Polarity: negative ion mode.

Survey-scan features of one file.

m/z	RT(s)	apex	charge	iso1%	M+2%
250.932	405	3.3e1	-	-	-
166.884	405	2.2e1	-	-	-
188.882	405	2.2e1	-	-	-
401.792	405	2.1e1	-	-	-
259.819	405	1.8e1	-	-	-
321.741	405	1.3e1	-	-	-
534.694	405	9.5e0	-	-	-
363.711	406	2.9e1	-	-	-
299.778	406	2.7e1	-	-	-
248.855	406	1.4e1	-	-	-
292.793	406	1.1e1	-	-	-
442.662	407	1.7e1	-	-	-
175.865	407	8.1e0	-	-	-
100.929	408	1.3e1	-	-	-
298.787	409	3.3e1	-	-	-
102.932	409	3.2e1	-	-	-
246.927	409	2.4e1	-	-	-
342.840	409	2.1e1	-	-	-
247.932	409	1.9e1	-	-	-
270.856	410	3.0e1	-	-	-
142.893	410	2.3e1	-	-	-
494.707	411	2.1e1	-	-	-
187.882	411	1.6e1	-	-	-
367.692	411	1.6e1	-	-	-
104.925	411	1.2e1	-	-	-
390.791	412	2.0e1	-	-	-
239.858	412	1.6e1	-	-	-
188.877	412	1.6e1	-	-	-
261.815	412	1.2e1	-	-	-
246.848	413	2.7e1	-	-	-
360.712	413	2.5e1	-	-	-
218.823	413	2.2e1	-	-	-
589.566	413	1.1e1	-	-	-
684.575	413	9.1e0	-	-	-
437.667	414	1.1e1	-	-	-
163.882	415	2.0e1	-	-	-
243.852	415	1.8e1	-	-	-
102.965	415	1.6e1	-	-	-
480.709	415	7.8e0	-	-	-
303.771	416	3.3e1	-	-	-
322.748	416	2.7e1	-	-	-
220.818	416	2.5e1	-	-	-
358.704	416	1.9e1	-	-	-
234.862	416	1.6e1	-	-	-
202.888	417	3.1e1	-	-	-
219.818	417	1.6e1	-	-	-
444.673	417	1.5e1	-	-	-
214.821	417	1.5e1	-	-	-
645.588	417	1.1e1	-	-	-
301.777	418	3.2e1	-	-	-
296.784	418	2.4e1	-	-	-
192.881	418	1.5e1	-	-	-
585.591	418	1.2e1	-	-	-
216.824	419	2.3e1	-	-	-
360.704	419	2.0e1	-	-	-
440.666	419	1.8e1	-	-	-
506.606	419	1.1e1	-	-	-
678.578	419	1.1e1	-	-	-
104.927	419	8.1e0	-	-	-
262.809	420	2.2e1	-	-	-
184.886	420	1.3e1	-	-	-
683.552	420	1.3e1	-	-	-
314.758	420	1.2e1	-	-	-
418.770	421	2.6e1	-	-	-
236.863	421	1.4e1	-	-	-
622.561	421	1.1e1	-	-	-
310.772	422	3.5e1	-	-	-
200.887	422	1.6e1	-	-	-
401.792	423	1.7e1	-	-	-
449.663	423	1.4e1	-	-	-
148.899	424	3.3e1	-	-	-
250.934	424	2.9e1	-	-	-
359.707	424	2.1e1	-	-	-
176.852	424	1.3e1	-	-	-
555.611	424	9.1e0	-	-	-
190.882	425	2.9e1	-	-	-
429.789	425	2.7e1	-	-	-
145.892	425	2.6e1	-	-	-
340.842	425	2.5e1	-	-	-
259.817	425	1.9e1	-	-	-
214.820	425	1.7e1	-	-	-
396.805	425	1.3e1	-	-	-
438.653	425	1.2e1	-	-	-
510.606	425	1.2e1	-	-	-
402.793	427	1.7e1	-	-	-
246.929	428	2.5e1	-	-	-
142.889	428	2.1e1	-	-	-
453.668	428	1.4e1	-	-	-
532.695	428	1.3e1	-	-	-
102.962	428	1.2e1	-	-	-
295.736	428	1.2e1	-	-	-
547.685	428	7.6e0	-	-	-
243.853	429	2.4e1	-	-	-
320.747	429	2.0e1	-	-	-
574.681	429	1.5e1	-	-	-
568.699	429	9.7e0	-	-	-
239.865	430	1.9e1	-	-	-
186.880	430	1.4e1	-	-	-
100.929	430	1.2e1	-	-	-
299.779	431	2.8e1	-	-	-
